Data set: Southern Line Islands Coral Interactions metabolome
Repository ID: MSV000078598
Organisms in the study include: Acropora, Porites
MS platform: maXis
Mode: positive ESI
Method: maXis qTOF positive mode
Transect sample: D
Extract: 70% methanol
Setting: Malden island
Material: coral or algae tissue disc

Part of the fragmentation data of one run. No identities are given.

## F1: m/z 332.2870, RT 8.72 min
123.118[667]
133.066[651]
139.006[651]
145.068[683]
171.088[778]
197.141[1000]
201.042[635]
203.110[730]
217.209[698]
223.172[667]
245.105[683]
276.156[794]
277.090[698]
287.199[762]

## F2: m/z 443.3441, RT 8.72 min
95.047[175]
99.082[175]
107.050[206]
123.043[317]
139.114[187]
179.179[198]
192.038[187]
215.128[179]
251.165[210]
256.266[198]
359.182[218]
413.320[179]
441.354[1000]
443.349[591]

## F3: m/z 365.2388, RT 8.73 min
83.902[448]
121.105[392]
145.103[448]
149.136[336]
183.112[336]
211.147[344]
251.121[456]
254.196[360]
256.260[1000]
285.300[352]
293.142[360]
294.220[344]
307.148[352]
363.206[336]

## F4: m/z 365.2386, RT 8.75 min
109.103[545]
123.118[559]
149.027[597]
161.129[636]
165.092[545]
179.071[584]
193.080[571]
251.138[636]
252.090[597]
253.134[636]
256.264[1000]
285.303[571]
306.158[688]
363.142[610]

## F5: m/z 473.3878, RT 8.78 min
82.944[614]
169.051[578]
172.115[1000]
219.137[602]
281.697[639]
297.689[699]
333.288[614]
339.182[578]
361.165[928]
374.166[591]
401.225[687]
403.182[627]
403.242[578]
441.251[614]

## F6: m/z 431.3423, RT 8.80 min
107.085[341]
121.101[703]
141.059[398]
149.094[326]
158.963[355]
169.110[413]
219.099[391]
260.181[362]
295.149[362]
356.088[333]
372.340[391]
373.306[398]
429.344[333]
431.347[1000]

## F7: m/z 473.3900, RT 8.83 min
170.033[212]
179.998[242]
232.869[225]
237.116[309]
263.048[343]
269.231[212]
308.300[199]
313.180[216]
387.312[271]
388.370[203]
471.097[220]
471.305[242]
471.381[208]
473.395[1000]

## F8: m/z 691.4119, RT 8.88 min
139.043[426]
187.157[504]
237.156[530]
295.207[478]
375.171[417]
377.204[417]
417.338[461]
445.364[861]
449.365[409]
491.275[504]
576.305[496]
688.437[539]
689.479[435]
691.408[1000]

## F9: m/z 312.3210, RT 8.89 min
97.066[919]
97.109[837]
109.104[1000]
111.044[938]
123.042[857]
123.082[755]
135.114[919]
149.130[755]
165.020[919]
178.059[979]
183.060[979]
223.103[837]
243.201[775]
295.152[796]

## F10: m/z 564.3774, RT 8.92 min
206.900[250]
221.201[286]
226.948[1000]
293.121[255]
340.216[275]
482.391[883]
483.385[255]
504.368[469]
520.581[322]
561.317[408]
561.360[337]
561.408[424]
561.852[301]
564.378[607]

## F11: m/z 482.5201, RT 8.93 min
107.089[443]
112.123[518]
125.140[500]
137.148[443]
164.152[490]
217.091[518]
241.120[471]
254.284[821]
258.267[443]
349.202[471]
387.256[490]
415.418[547]
464.519[547]
480.511[1000]

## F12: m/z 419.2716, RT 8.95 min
164.129[364]
188.114[550]
219.093[336]
219.161[357]
223.122[336]
248.134[343]
303.163[343]
329.234[336]
335.391[364]
361.285[379]
417.294[571]
417.301[557]
417.316[564]
419.274[1000]

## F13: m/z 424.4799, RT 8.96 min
97.099[540]
109.100[1000]
123.116[899]
141.130[540]
163.146[551]
200.236[540]
228.273[528]
229.155[528]
275.123[551]
278.147[585]
295.245[573]
381.194[551]
393.296[540]
407.353[585]

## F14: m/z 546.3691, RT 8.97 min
183.069[317]
243.086[254]
259.148[198]
341.252[174]
432.224[291]
434.248[302]
479.275[177]
485.372[198]
487.317[210]
489.327[189]
543.421[251]
544.369[266]
544.419[177]
546.375[1000]

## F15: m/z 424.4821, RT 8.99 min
121.147[67]
155.085[77]
159.119[68]
163.147[74]
185.172[67]
214.254[128]
215.189[67]
220.940[68]
223.064[67]
228.275[71]
232.909[73]
253.153[67]
272.126[78]
424.486[1000]

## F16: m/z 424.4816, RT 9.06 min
109.103[639]
111.118[667]
123.118[736]
125.101[1000]
125.133[653]
153.092[708]
189.000[680]
193.081[958]
214.251[972]
235.257[750]
244.292[653]
251.136[708]
279.148[792]
422.251[958]

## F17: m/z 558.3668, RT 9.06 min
169.085[207]
181.084[247]
197.081[448]
236.126[468]
386.247[264]
447.257[201]
448.264[431]
500.367[314]
554.875[281]
555.382[308]
555.436[207]
555.871[304]
556.446[341]
558.375[1000]

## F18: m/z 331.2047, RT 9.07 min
97.968[782]
101.986[848]
123.122[848]
125.096[826]
133.100[1000]
139.116[913]
157.082[804]
165.099[913]
172.105[826]
183.063[739]
191.152[869]
285.179[956]
314.276[913]
329.169[760]

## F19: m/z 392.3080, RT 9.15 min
79.013[733]
122.058[1000]
135.085[578]
149.021[800]
163.144[544]
179.070[556]
221.077[556]
277.146[711]
308.275[544]
323.152[911]
334.186[689]
389.252[811]
390.245[622]
390.314[578]

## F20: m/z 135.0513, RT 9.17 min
92.050[440]
106.065[927]
120.079[284]
121.090[1000]

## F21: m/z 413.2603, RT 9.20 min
109.100[973]
171.007[1000]
189.015[534]
221.184[685]
272.195[589]
301.147[808]
343.167[630]
357.166[671]
371.250[589]
401.222[548]
410.428[589]
410.471[863]
411.457[548]
413.262[849]

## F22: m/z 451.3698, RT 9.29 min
114.089[787]
157.100[342]
206.125[335]
225.111[355]
265.103[426]
277.183[477]
278.194[335]
353.217[400]
413.264[458]
415.175[381]
448.298[1000]
449.244[348]
449.281[471]
449.315[684]

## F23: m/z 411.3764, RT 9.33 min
104.909[436]
109.103[1000]
125.064[416]
137.063[406]
137.135[505]
151.152[465]
161.139[495]
236.103[495]
251.137[416]
331.281[495]
341.138[426]
347.216[416]
376.294[416]
409.208[445]

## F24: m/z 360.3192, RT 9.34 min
113.059[474]
121.102[577]
123.085[1000]
158.974[629]
164.923[546]
189.150[516]
198.162[495]
202.144[608]
204.107[443]
223.094[505]
232.105[474]
275.161[474]
317.215[464]
345.177[557]

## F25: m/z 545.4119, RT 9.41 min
193.085[181]
205.045[158]
221.172[142]
226.948[137]
247.131[163]
275.122[132]
277.179[142]
333.271[163]
460.253[163]
485.394[244]
486.413[163]
543.386[381]
543.440[1000]
545.418[617]

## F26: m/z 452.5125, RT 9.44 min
93.074[625]
116.086[583]
119.083[541]
155.135[541]
228.268[1000]
230.990[563]
242.284[750]
249.113[708]
251.115[541]
256.295[719]
317.087[563]
450.146[698]
450.297[667]
450.502[656]

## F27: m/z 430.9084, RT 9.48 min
158.963[447]
175.122[253]
189.126[171]
226.951[1000]
228.101[178]
260.165[168]
365.196[204]
373.229[194]
397.233[184]
411.364[388]
429.224[207]
429.298[342]
429.340[546]
429.372[391]

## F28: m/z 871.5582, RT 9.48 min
141.092[273]
184.077[312]
234.177[273]
380.204[251]
390.314[273]
452.527[262]
536.572[618]
537.565[323]
593.278[328]
677.421[257]
868.587[284]
868.929[366]
869.586[268]
871.571[1000]

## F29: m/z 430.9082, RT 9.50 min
123.085[207]
131.014[237]
137.095[228]
157.139[233]
158.965[375]
163.073[207]
226.953[914]
261.183[207]
389.284[224]
393.359[216]
415.240[216]
419.465[207]
429.298[431]
429.375[1000]

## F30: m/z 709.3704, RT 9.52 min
107.087[296]
142.099[355]
173.099[349]
242.929[349]
318.209[415]
323.156[296]
393.340[290]
452.517[421]
487.327[296]
496.810[382]
641.353[447]
706.519[421]
707.173[1000]
707.464[342]

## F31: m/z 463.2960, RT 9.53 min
95.087[783]
107.052[590]
137.134[638]
151.848[602]
191.027[710]
193.092[771]
251.121[626]
313.229[831]
334.193[626]
399.277[614]
403.286[723]
461.269[915]
461.304[1000]
461.313[686]

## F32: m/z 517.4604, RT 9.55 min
125.120[154]
208.142[154]
209.082[157]
250.144[374]
261.193[183]
296.151[203]
334.029[168]
347.253[191]
407.212[180]
446.281[159]
514.522[441]
515.355[171]
515.443[1000]
515.534[331]

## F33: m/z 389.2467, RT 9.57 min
74.001[95]
108.055[87]
140.125[88]
179.105[138]
181.105[85]
190.096[93]
219.066[78]
231.129[88]
249.147[73]
287.162[75]
331.089[75]
356.219[73]
387.248[148]
389.251[1000]

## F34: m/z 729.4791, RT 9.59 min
231.035[218]
264.183[206]
375.277[214]
378.347[258]
389.235[270]
476.408[234]
593.429[393]
663.430[250]
686.435[242]
726.438[202]
726.567[270]
727.498[317]
727.567[266]
729.485[1000]

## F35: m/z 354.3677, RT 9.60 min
98.067[465]
108.094[495]
109.099[455]
110.103[515]
111.080[576]
123.119[576]
152.142[535]
158.155[485]
179.115[434]
191.181[616]
192.038[455]
228.080[515]
284.292[1000]
285.293[535]

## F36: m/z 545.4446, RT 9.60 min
110.105[202]
111.120[222]
137.134[210]
245.114[243]
253.109[210]
416.311[206]
457.392[218]
459.362[226]
485.384[230]
527.436[403]
528.432[222]
528.728[210]
543.435[1000]
545.452[720]

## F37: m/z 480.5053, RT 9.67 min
109.103[276]
219.178[535]
254.284[504]
256.262[1000]
258.278[367]
284.294[280]
335.153[254]
345.320[250]
353.176[276]
447.292[332]
464.529[474]
478.376[336]
478.533[918]
478.583[306]

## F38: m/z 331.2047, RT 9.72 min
99.086[124]
123.083[84]
127.109[114]
135.080[114]
163.111[124]
185.110[119]
201.864[106]
262.101[109]
271.129[119]
273.175[87]
275.158[129]
283.705[82]
309.896[111]
331.209[1000]

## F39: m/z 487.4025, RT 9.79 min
108.080[118]
125.044[147]
158.964[409]
166.098[150]
182.845[137]
217.092[118]
240.012[115]
338.333[120]
401.302[120]
417.275[118]
484.387[132]
484.543[137]
485.402[569]
487.408[1000]

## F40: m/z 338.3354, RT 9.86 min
99.061[354]
111.078[277]
123.056[362]
132.985[308]
133.983[308]
163.006[338]
165.089[277]
179.110[431]
249.116[354]
301.181[315]
303.299[354]
306.307[292]
320.330[400]
338.339[1000]

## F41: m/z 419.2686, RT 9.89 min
116.054[166]
153.057[156]
188.975[159]
193.086[162]
226.939[153]
291.223[156]
303.163[318]
305.204[153]
357.301[214]
359.209[156]
401.293[159]
417.257[334]
417.367[211]
419.271[1000]

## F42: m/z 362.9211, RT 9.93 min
97.113[169]
158.965[398]
159.971[150]
178.134[153]
223.095[254]
226.948[319]
263.206[153]
293.134[206]
320.332[181]
342.320[158]
343.182[150]
361.165[169]
361.231[1000]
361.269[873]

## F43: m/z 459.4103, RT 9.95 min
113.065[889]
158.968[889]
193.104[953]
206.191[809]
233.124[1000]
233.258[794]
253.058[730]
259.142[841]
299.153[778]
307.193[921]
321.160[984]
391.148[730]
401.270[936]
457.403[762]

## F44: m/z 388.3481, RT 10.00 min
145.025[687]
149.024[746]
181.081[716]
193.088[761]
198.126[836]
205.120[687]
236.173[672]
251.140[955]
257.724[1000]
265.106[806]
273.191[716]
285.182[776]
303.236[672]
386.274[746]

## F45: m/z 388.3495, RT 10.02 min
123.082[763]
123.116[745]
181.052[881]
205.052[949]
207.063[864]
251.124[797]
263.157[745]
273.171[898]
276.176[745]
313.219[966]
331.182[864]
347.843[1000]
371.192[763]
386.223[847]

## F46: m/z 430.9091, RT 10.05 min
158.966[637]
159.966[205]
193.157[201]
203.178[210]
226.954[1000]
275.165[214]
293.132[210]
346.685[214]
346.726[249]
428.251[236]
429.212[218]
429.262[384]
429.334[777]
429.364[236]

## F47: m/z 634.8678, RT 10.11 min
158.968[179]
226.950[1000]
294.939[127]
295.180[164]
362.923[270]
420.199[119]
430.914[204]
431.924[133]
481.317[127]
631.525[345]
632.436[137]
632.517[168]
632.526[164]
633.352[175]

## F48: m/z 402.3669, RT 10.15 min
112.089[151]
132.081[422]
133.095[137]
139.109[145]
150.092[1000]
158.964[129]
206.088[137]
255.161[192]
293.180[137]
313.202[134]
343.204[167]
345.159[126]
346.245[131]
347.320[123]

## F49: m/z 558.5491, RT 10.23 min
135.008[362]
158.966[362]
216.923[368]
216.956[362]
259.292[349]
308.198[338]
421.987[325]
497.422[518]
499.452[500]
526.347[313]
555.364[476]
555.469[970]
555.873[338]
558.556[1000]

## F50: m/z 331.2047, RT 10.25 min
104.974[86]
120.991[73]
123.087[77]
132.836[73]
192.900[84]
198.025[79]
200.112[75]
229.115[88]
240.274[132]
263.127[79]
276.163[90]
287.115[77]
311.284[83]
331.209[1000]

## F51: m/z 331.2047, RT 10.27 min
90.111[124]
119.086[207]
123.089[162]
123.111[124]
149.019[133]
171.031[115]
185.078[121]
217.103[130]
229.107[121]
233.082[121]
259.216[139]
329.133[118]
329.169[139]
331.208[1000]

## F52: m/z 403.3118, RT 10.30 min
132.983[495]
221.074[483]
223.133[517]
245.080[517]
273.178[483]
297.172[527]
313.198[560]
331.209[483]
332.217[483]
334.193[692]
385.254[483]
397.281[527]
401.294[1000]
401.300[495]

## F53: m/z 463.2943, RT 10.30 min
123.044[140]
123.124[100]
191.030[93]
214.248[88]
242.281[152]
279.161[88]
293.141[120]
337.165[108]
401.295[105]
444.351[91]
460.353[142]
461.265[206]
461.360[122]
463.301[1000]

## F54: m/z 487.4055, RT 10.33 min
193.082[171]
251.131[251]
263.159[185]
271.121[202]
283.079[167]
312.297[195]
313.071[167]
348.393[167]
387.324[174]
471.413[171]
485.353[481]
485.400[303]
485.470[188]
487.405[1000]

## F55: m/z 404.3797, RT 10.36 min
137.102[592]
149.119[531]
204.113[510]
231.114[500]
235.130[765]
264.148[520]
291.128[541]
317.088[510]
345.239[602]
349.196[510]
349.281[541]
389.234[694]
402.409[1000]
404.384[847]

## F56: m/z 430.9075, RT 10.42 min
158.964[1000]
161.099[279]
173.133[242]
226.953[623]
305.107[246]
310.173[260]
311.305[284]
345.280[279]
363.248[326]
373.187[326]
373.274[251]
389.344[302]
429.220[395]
429.334[288]

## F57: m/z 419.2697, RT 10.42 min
123.085[135]
158.969[156]
171.117[153]
216.922[128]
221.116[130]
238.864[143]
359.254[133]
361.244[217]
417.253[256]
417.263[223]
417.279[169]
417.292[258]
417.364[228]
419.276[1000]

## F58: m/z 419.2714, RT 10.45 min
167.080[142]
179.084[145]
225.091[140]
251.126[150]
331.263[213]
371.246[216]
371.818[170]
381.121[140]
417.259[234]
417.301[206]
417.331[162]
417.343[157]
417.359[162]
419.274[1000]

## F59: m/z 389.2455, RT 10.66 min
110.103[56]
123.044[90]
123.078[81]
176.108[55]
263.162[54]
292.050[73]
302.208[60]
324.130[56]
329.166[70]
331.142[56]
373.235[60]
387.205[78]
387.212[96]
389.249[1000]

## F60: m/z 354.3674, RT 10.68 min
95.088[208]
102.090[342]
111.124[217]
112.117[383]
123.087[196]
133.093[200]
135.101[213]
137.053[188]
239.125[192]
240.151[225]
280.153[204]
284.295[404]
336.362[267]
354.371[1000]

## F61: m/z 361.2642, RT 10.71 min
95.092[267]
121.066[209]
149.021[225]
158.963[1000]
177.086[230]
193.082[204]
223.855[209]
226.954[236]
247.128[241]
303.199[309]
314.188[215]
345.186[236]
359.251[356]
361.269[361]

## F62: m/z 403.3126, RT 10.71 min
150.138[344]
153.057[301]
247.166[301]
258.168[350]
275.161[368]
313.222[386]
331.204[478]
332.202[307]
336.178[319]
353.216[307]
387.250[386]
401.222[307]
401.295[399]
403.313[1000]

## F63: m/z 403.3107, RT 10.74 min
111.120[376]
138.052[424]
173.046[416]
178.099[408]
207.135[376]
243.096[384]
263.162[912]
275.156[512]
301.177[504]
331.189[408]
343.262[456]
345.171[528]
347.187[1000]
401.290[664]

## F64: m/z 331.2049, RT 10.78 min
109.101[112]
138.092[128]
147.121[120]
205.121[152]
212.098[122]
216.119[109]
241.276[122]
245.187[130]
261.184[114]
263.118[106]
270.114[101]
272.159[96]
275.156[96]
331.208[1000]

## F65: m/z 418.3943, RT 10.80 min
97.070[645]
122.073[631]
123.078[698]
149.058[658]
193.089[855]
207.139[1000]
209.090[671]
275.158[658]
282.888[724]
289.223[684]
303.195[645]
319.186[724]
356.223[921]
359.228[895]

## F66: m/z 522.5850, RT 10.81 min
83.089[65]
130.160[98]
240.272[88]
251.132[60]
254.287[78]
270.318[102]
282.318[84]
293.136[67]
322.226[67]
335.231[87]
481.248[60]
519.379[68]
520.285[68]
520.582[1000]

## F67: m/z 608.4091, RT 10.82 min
165.166[204]
237.109[214]
249.104[253]
282.315[730]
321.173[208]
353.149[242]
401.294[273]
482.532[235]
491.444[253]
520.605[291]
563.397[197]
605.384[235]
605.391[277]
608.415[1000]

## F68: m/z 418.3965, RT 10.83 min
123.047[453]
123.120[453]
137.060[443]
181.143[462]
190.808[528]
208.239[575]
271.116[462]
293.140[547]
349.189[481]
359.253[641]
361.192[481]
361.271[1000]
367.849[500]
401.310[566]

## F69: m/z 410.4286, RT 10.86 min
123.045[354]
158.152[655]
158.996[195]
215.026[195]
224.130[230]
231.132[199]
268.292[217]
275.119[230]
284.306[265]
293.134[226]
301.105[208]
348.270[199]
408.247[221]
410.432[1000]

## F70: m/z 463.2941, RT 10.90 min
109.992[306]
138.106[306]
182.052[301]
189.052[295]
191.074[352]
301.175[285]
337.165[347]
403.281[363]
403.316[358]
405.223[383]
460.326[383]
461.273[523]
461.315[1000]
461.359[700]

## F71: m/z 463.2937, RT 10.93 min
123.085[474]
165.092[511]
191.102[674]
249.182[489]
309.171[526]
363.286[533]
403.283[629]
403.317[526]
405.226[444]
460.346[519]
460.423[400]
461.268[1000]
461.320[971]
461.368[652]

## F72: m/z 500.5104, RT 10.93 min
158.967[906]
182.138[212]
226.951[540]
229.094[187]
235.171[187]
257.162[212]
263.109[183]
369.232[180]
413.289[187]
415.279[187]
439.272[180]
443.354[252]
497.577[1000]
498.575[230]

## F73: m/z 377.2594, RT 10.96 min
105.068[558]
121.064[500]
123.047[471]
150.114[519]
191.072[510]
193.092[519]
195.068[442]
207.095[481]
217.153[442]
221.132[529]
225.108[442]
251.187[462]
289.182[519]
375.240[1000]

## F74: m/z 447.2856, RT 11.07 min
177.097[297]
178.985[351]
183.060[303]
192.080[324]
193.086[492]
219.061[292]
219.133[389]
237.147[335]
247.093[292]
291.193[379]
387.288[330]
445.239[476]
445.284[984]
445.360[1000]

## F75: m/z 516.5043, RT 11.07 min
97.107[447]
123.043[489]
158.966[1000]
226.951[617]
235.134[610]
277.141[518]
293.173[454]
443.336[425]
447.300[674]
455.351[560]
457.328[425]
513.386[511]
514.318[518]
514.804[596]

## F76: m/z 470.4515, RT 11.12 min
116.071[900]
117.079[367]
172.116[1000]
195.104[347]
228.195[347]
279.158[633]
298.315[900]
340.321[973]
358.336[713]
385.308[480]
411.227[347]
467.538[740]
468.538[460]
468.815[387]

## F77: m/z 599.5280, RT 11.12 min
158.963[286]
226.950[267]
262.251[239]
277.139[304]
287.159[177]
303.162[286]
319.187[233]
345.205[180]
349.212[208]
492.562[233]
597.373[335]
597.437[205]
597.520[578]
599.532[1000]

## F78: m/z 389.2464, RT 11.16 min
103.018[263]
103.959[274]
150.095[290]
196.109[302]
220.099[263]
248.143[313]
255.216[318]
301.181[285]
313.200[296]
331.175[263]
333.208[324]
334.211[296]
343.222[313]
387.238[1000]

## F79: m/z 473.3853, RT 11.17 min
143.057[412]
172.118[748]
173.122[435]
219.185[435]
258.284[565]
311.179[412]
387.319[580]
415.287[420]
429.326[664]
471.313[1000]
471.326[656]
471.340[519]
471.359[695]
471.373[634]

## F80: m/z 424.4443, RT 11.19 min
123.047[408]
151.160[366]
165.092[380]
181.084[493]
188.172[422]
191.063[619]
200.197[486]
228.229[1000]
249.182[380]
308.157[430]
312.174[366]
342.205[415]
365.175[373]
422.437[507]

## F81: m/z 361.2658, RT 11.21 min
90.980[1000]
105.074[696]
135.119[638]
158.966[652]
163.113[739]
177.126[768]
205.126[667]
213.130[725]
226.955[870]
247.138[710]
249.176[667]
333.161[870]
359.245[652]
361.268[942]

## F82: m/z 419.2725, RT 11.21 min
162.098[135]
164.997[148]
193.086[175]
237.109[180]
293.132[133]
304.221[133]
339.072[133]
351.189[178]
359.256[238]
361.242[286]
417.246[374]
417.290[301]
417.334[253]
419.275[1000]

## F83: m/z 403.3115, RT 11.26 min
132.103[585]
135.117[624]
188.065[598]
203.144[624]
238.111[676]
240.102[598]
275.125[663]
313.194[1000]
317.212[702]
321.127[676]
335.191[610]
341.175[688]
346.230[610]
373.747[922]

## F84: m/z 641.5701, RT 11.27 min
139.074[402]
207.104[347]
226.982[367]
362.912[442]
371.161[742]
401.299[347]
543.404[354]
583.524[415]
637.930[449]
638.383[429]
639.410[1000]
639.519[687]
639.577[871]
639.682[524]

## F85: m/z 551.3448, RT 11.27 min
125.022[274]
139.116[377]
163.083[265]
164.086[255]
197.075[270]
254.286[319]
271.270[250]
307.164[270]
395.237[319]
487.388[274]
488.410[284]
506.563[456]
534.565[270]
549.361[1000]

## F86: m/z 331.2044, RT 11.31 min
91.057[1000]
98.065[625]
119.085[768]
121.086[803]
123.087[679]
131.169[643]
132.987[803]
140.047[607]
148.046[839]
161.134[750]
229.106[643]
265.138[696]
273.167[643]
275.161[696]

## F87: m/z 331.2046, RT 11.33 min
104.992[110]
125.020[81]
151.037[79]
153.128[91]
165.089[87]
177.126[81]
193.910[120]
197.124[97]
211.882[79]
212.019[75]
239.085[83]
240.261[87]
329.193[263]
331.207[1000]

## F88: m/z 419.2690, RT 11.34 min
163.083[100]
173.065[110]
237.120[104]
255.117[100]
315.198[100]
331.222[167]
357.933[113]
359.261[138]
371.238[102]
416.424[188]
417.252[161]
417.269[235]
417.423[219]
419.275[1000]

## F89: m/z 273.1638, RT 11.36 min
103.013[865]
107.070[865]
135.003[807]
135.049[807]
139.073[846]
173.825[981]
175.110[731]
179.113[904]
184.113[981]
198.126[904]
212.764[1000]
215.125[673]
225.849[769]
270.310[885]

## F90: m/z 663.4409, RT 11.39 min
127.087[192]
253.106[224]
325.218[195]
410.432[304]
420.888[245]
495.266[484]
496.263[254]
496.283[360]
551.330[1000]
552.333[628]
607.393[688]
608.393[345]
661.408[277]
663.437[324]

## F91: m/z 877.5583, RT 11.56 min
211.089[43]
212.115[88]
213.113[63]
215.095[63]
215.126[1000]
216.127[107]
216.923[46]
217.106[422]
218.106[87]
362.933[48]
685.443[44]
875.086[50]
